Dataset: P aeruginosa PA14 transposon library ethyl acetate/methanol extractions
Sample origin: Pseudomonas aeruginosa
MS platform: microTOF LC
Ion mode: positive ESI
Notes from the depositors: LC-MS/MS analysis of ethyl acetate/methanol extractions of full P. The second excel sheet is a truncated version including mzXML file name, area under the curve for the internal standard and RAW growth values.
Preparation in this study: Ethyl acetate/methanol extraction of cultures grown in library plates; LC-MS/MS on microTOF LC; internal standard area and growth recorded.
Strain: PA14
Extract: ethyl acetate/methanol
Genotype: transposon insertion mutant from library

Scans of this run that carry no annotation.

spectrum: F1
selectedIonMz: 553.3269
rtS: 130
peaks:
  70.063: 29
  147.077: 153
  183.149: 115
  184.149: 20
  211.144: 231
  212.153: 25
  227.103: 21
  229.152: 25
  244.130: 1000
  245.129: 68
  292.209: 26
  310.210: 29
  343.191: 32
  553.330: 22

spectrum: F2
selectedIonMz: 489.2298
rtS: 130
peaks:
  70.060: 99
  120.081: 274
  148.058: 63
  167.118: 34
  214.091: 45
  217.135: 477
  227.101: 60
  244.130: 126
  245.113: 1000
  246.118: 107
  247.118: 46
  263.138: 42
  297.112: 36
  341.181: 140
  342.183: 37
  356.137: 35
  392.173: 55
  397.688: 39

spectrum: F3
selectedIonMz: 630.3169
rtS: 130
peaks:
  120.081: 48
  129.104: 94
  130.058: 41
  147.076: 254
  155.082: 44
  222.133: 39
  226.119: 61
  227.101: 65
  240.137: 115
  244.130: 1000
  245.131: 131
  309.190: 33
  359.213: 50
  369.197: 82
  387.208: 40
  388.208: 33
  391.192: 99
  484.260: 56

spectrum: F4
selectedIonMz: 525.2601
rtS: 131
peaks:
  86.092: 142
  102.059: 117
  138.050: 101
  147.072: 187
  191.119: 152
  199.069: 127
  213.113: 127
  217.121: 500
  227.105: 240
  229.119: 209
  244.129: 1000
  245.124: 203
  276.095: 130
  312.141: 98
  314.167: 244
  315.171: 184
  354.047: 98
  364.162: 101

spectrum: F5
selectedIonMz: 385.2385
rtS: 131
peaks:
  70.063: 151
  110.066: 53
  127.085: 114
  143.113: 100
  155.081: 178
  156.077: 49
  169.135: 118
  171.112: 94
  209.112: 69
  211.145: 92
  215.138: 1000
  216.140: 98
  226.159: 106
  234.085: 50
  269.107: 53
  272.159: 299
  313.099: 49
  362.419: 56

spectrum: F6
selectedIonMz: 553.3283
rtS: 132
peaks:
  70.064: 20
  130.052: 28
  136.073: 21
  147.076: 168
  169.133: 33
  183.147: 113
  197.123: 32
  211.144: 213
  227.105: 61
  229.156: 31
  244.130: 1000
  245.125: 91
  310.210: 28
  343.199: 29
  440.246: 23
  553.332: 30

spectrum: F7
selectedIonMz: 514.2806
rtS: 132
peaks:
  155.081: 347
  159.079: 149
  169.130: 143
  187.064: 190
  197.126: 514
  213.122: 151
  229.155: 178
  243.132: 520
  256.123: 251
  261.144: 163
  283.140: 120
  284.123: 1000
  285.128: 184
  302.137: 194
  318.162: 155
  415.219: 531
  416.223: 224
  514.277: 125

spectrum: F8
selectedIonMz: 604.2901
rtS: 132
peaks:
  116.070: 234
  136.075: 378
  169.134: 820
  197.128: 536
  198.126: 130
  227.104: 776
  233.131: 474
  234.130: 190
  245.111: 203
  261.122: 1000
  262.125: 132
  326.172: 562
  342.177: 145
  360.193: 766
  441.237: 234
  461.246: 167
  489.237: 622
  490.232: 214

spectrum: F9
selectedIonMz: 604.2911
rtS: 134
peaks:
  116.070: 269
  136.075: 416
  169.133: 887
  197.128: 555
  227.102: 612
  229.117: 211
  233.128: 757
  245.115: 180
  261.124: 1000
  262.127: 162
  326.170: 984
  327.177: 140
  360.190: 327
  441.236: 181
  461.234: 206
  489.234: 639
  490.240: 187
  604.296: 134

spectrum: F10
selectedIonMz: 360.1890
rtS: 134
peaks:
  98.058: 56
  120.081: 162
  125.066: 68
  129.101: 86
  165.048: 53
  183.149: 137
  185.062: 58
  200.050: 73
  201.116: 114
  207.989: 56
  209.084: 63
  212.114: 53
  217.137: 229
  229.157: 1000
  230.158: 145
  241.754: 71
  263.138: 114
  316.158: 56

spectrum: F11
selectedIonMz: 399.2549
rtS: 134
peaks:
  70.063: 121
  136.085: 53
  142.063: 42
  143.119: 43
  153.096: 45
  183.149: 319
  197.131: 44
  211.145: 69
  223.129: 59
  226.116: 43
  229.154: 1000
  230.157: 181
  246.025: 43
  258.138: 44
  266.115: 77
  284.999: 76
  315.721: 44
  363.172: 42

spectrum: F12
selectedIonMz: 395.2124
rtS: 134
peaks:
  70.062: 369
  86.092: 153
  110.071: 671
  155.092: 817
  181.102: 248
  217.121: 427
  220.114: 150
  227.040: 150
  229.151: 617
  248.119: 307
  249.097: 649
  266.123: 1000
  267.124: 219
  296.164: 175
  322.184: 182
  338.146: 164
  345.168: 208
  363.658: 157

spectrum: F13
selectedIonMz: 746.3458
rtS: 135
peaks:
  130.086: 119
  167.080: 150
  195.075: 163
  217.133: 1000
  218.136: 134
  226.155: 270
  227.144: 107
  244.164: 858
  259.077: 208
  356.117: 97
  411.200: 99
  475.190: 146
  476.197: 138
  488.291: 119
  489.296: 93
  503.196: 165
  682.350: 399
  683.367: 323

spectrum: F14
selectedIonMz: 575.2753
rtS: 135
peaks:
  120.083: 217
  127.082: 156
  175.092: 169
  198.125: 197
  211.144: 250
  217.129: 792
  226.120: 556
  227.104: 136
  230.115: 158
  234.105: 458
  245.124: 575
  246.127: 344
  314.134: 158
  323.172: 397
  331.164: 722
  332.148: 233
  428.210: 1000
  429.218: 311

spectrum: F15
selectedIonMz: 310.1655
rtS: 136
peaks:
  70.063: 388
  104.053: 199
  120.081: 465
  129.101: 117
  130.083: 366
  147.113: 683
  150.020: 117
  153.105: 213
  167.077: 167
  209.130: 216
  216.129: 117
  217.137: 418
  218.135: 183
  226.155: 172
  227.130: 134
  244.166: 1000
  245.165: 131
  300.164: 148

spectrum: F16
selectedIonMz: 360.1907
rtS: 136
peaks:
  70.064: 327
  104.052: 206
  116.077: 142
  120.081: 117
  142.086: 103
  150.051: 114
  171.096: 149
  174.128: 103
  181.102: 128
  184.117: 128
  200.050: 103
  213.122: 135
  217.133: 160
  229.157: 1000
  230.159: 139
  245.115: 149
  260.118: 114
  263.131: 117

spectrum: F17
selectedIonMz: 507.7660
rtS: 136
peaks:
  101.068: 128
  199.143: 126
  213.119: 254
  215.137: 131
  217.117: 1000
  237.119: 175
  246.119: 151
  266.129: 232
  296.160: 148
  310.174: 141
  314.170: 284
  328.195: 464
  345.167: 198
  346.160: 170
  363.174: 439
  364.169: 136
  431.226: 138
  474.212: 281

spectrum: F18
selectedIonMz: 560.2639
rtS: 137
peaks:
  120.079: 113
  141.102: 118
  142.104: 25
  148.061: 26
  169.096: 211
  203.109: 37
  213.159: 24
  217.128: 74
  245.113: 1000
  246.117: 60
  263.140: 25
  264.131: 26
  298.153: 68
  316.167: 90
  325.146: 25
  360.190: 43
  392.179: 40
  489.224: 26

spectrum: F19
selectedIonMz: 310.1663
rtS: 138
peaks:
  70.065: 269
  84.079: 96
  101.108: 57
  104.053: 190
  120.082: 217
  129.100: 60
  130.090: 130
  147.112: 396
  153.101: 66
  163.040: 62
  181.128: 75
  196.076: 60
  209.128: 84
  217.133: 186
  226.161: 217
  227.141: 149
  244.165: 1000
  300.175: 99

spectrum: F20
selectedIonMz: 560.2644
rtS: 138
peaks:
  120.080: 121
  141.100: 197
  142.109: 46
  148.059: 44
  169.096: 446
  217.134: 60
  227.109: 33
  229.153: 40
  245.114: 1000
  246.120: 117
  264.143: 40
  288.161: 30
  298.152: 53
  316.166: 81
  360.190: 42
  392.183: 83
  413.230: 31
  489.230: 64

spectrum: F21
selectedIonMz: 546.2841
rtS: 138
peaks:
  116.068: 73
  136.074: 101
  159.092: 46
  171.112: 140
  226.115: 57
  233.128: 1000
  234.131: 186
  261.124: 771
  262.104: 50
  263.134: 44
  268.165: 45
  279.134: 209
  324.652: 39
  331.111: 39
  337.141: 92
  376.187: 150
  377.191: 39
  456.279: 39

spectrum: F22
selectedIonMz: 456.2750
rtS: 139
peaks:
  70.063: 126
  115.086: 178
  132.101: 138
  169.133: 142
  197.133: 251
  198.123: 429
  211.141: 69
  226.121: 1000
  227.123: 163
  242.151: 642
  243.135: 575
  244.140: 177
  245.133: 80
  260.163: 269
  307.177: 73
  340.186: 207
  357.216: 578
  358.213: 183

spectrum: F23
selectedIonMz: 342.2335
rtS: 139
peaks:
  70.065: 92
  71.063: 54
  86.092: 75
  126.048: 52
  153.064: 59
  158.025: 63
  167.011: 61
  183.080: 56
  183.146: 138
  197.067: 56
  211.135: 59
  214.035: 56
  222.101: 75
  223.033: 54
  223.129: 58
  229.155: 1000
  230.159: 113
  314.149: 54

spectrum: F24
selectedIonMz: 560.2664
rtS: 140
peaks:
  70.062: 38
  120.076: 64
  141.102: 164
  169.096: 229
  185.162: 66
  213.158: 117
  217.134: 97
  218.101: 36
  219.133: 56
  227.103: 48
  229.151: 45
  245.114: 1000
  246.118: 97
  263.139: 131
  298.152: 42
  316.171: 105
  360.188: 76
  392.173: 90

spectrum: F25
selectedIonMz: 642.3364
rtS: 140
peaks:
  143.118: 139
  185.161: 165
  198.121: 174
  201.116: 161
  217.142: 145
  226.118: 1000
  227.126: 145
  229.116: 184
  258.116: 235
  312.151: 290
  330.168: 139
  355.161: 445
  357.165: 226
  375.181: 152
  465.241: 190
  472.237: 800
  473.242: 194
  519.214: 139

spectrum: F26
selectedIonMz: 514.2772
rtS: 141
peaks:
  70.064: 29
  156.076: 23
  159.074: 80
  183.149: 32
  187.073: 119
  229.156: 1000
  230.157: 135
  231.156: 24
  270.147: 22
  285.128: 24

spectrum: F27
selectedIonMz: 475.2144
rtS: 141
peaks:
  70.062: 144
  138.095: 76
  151.876: 85
  171.077: 385
  172.082: 70
  183.146: 115
  209.121: 74
  211.084: 72
  217.133: 68
  219.077: 198
  221.086: 78
  229.154: 1000
  230.159: 254
  247.076: 111
  249.063: 70
  293.116: 72
  306.146: 74
  341.192: 70

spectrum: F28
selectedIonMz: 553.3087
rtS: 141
peaks:
  183.150: 569
  184.107: 338
  211.143: 479
  212.102: 725
  227.114: 165
  229.154: 1000
  230.116: 431
  244.130: 314
  245.113: 222
  284.147: 147
  307.173: 275
  308.157: 219
  309.143: 183
  325.188: 380
  326.178: 168
  343.201: 440
  440.244: 171
  441.257: 162

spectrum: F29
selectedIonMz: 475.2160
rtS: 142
peaks:
  70.063: 55
  153.067: 29
  171.076: 228
  183.148: 73
  201.069: 25
  219.081: 270
  229.155: 1000
  230.156: 128
  247.072: 32

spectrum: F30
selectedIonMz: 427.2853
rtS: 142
peaks:
  70.065: 56
  72.079: 44
  169.130: 95
  170.120: 34
  171.147: 80
  183.150: 156
  185.164: 133
  197.126: 79
  211.146: 98
  213.165: 73
  215.141: 1000
  216.147: 62
  229.153: 59
  275.217: 28
  281.149: 31
  284.128: 35
  306.135: 34
  360.178: 27
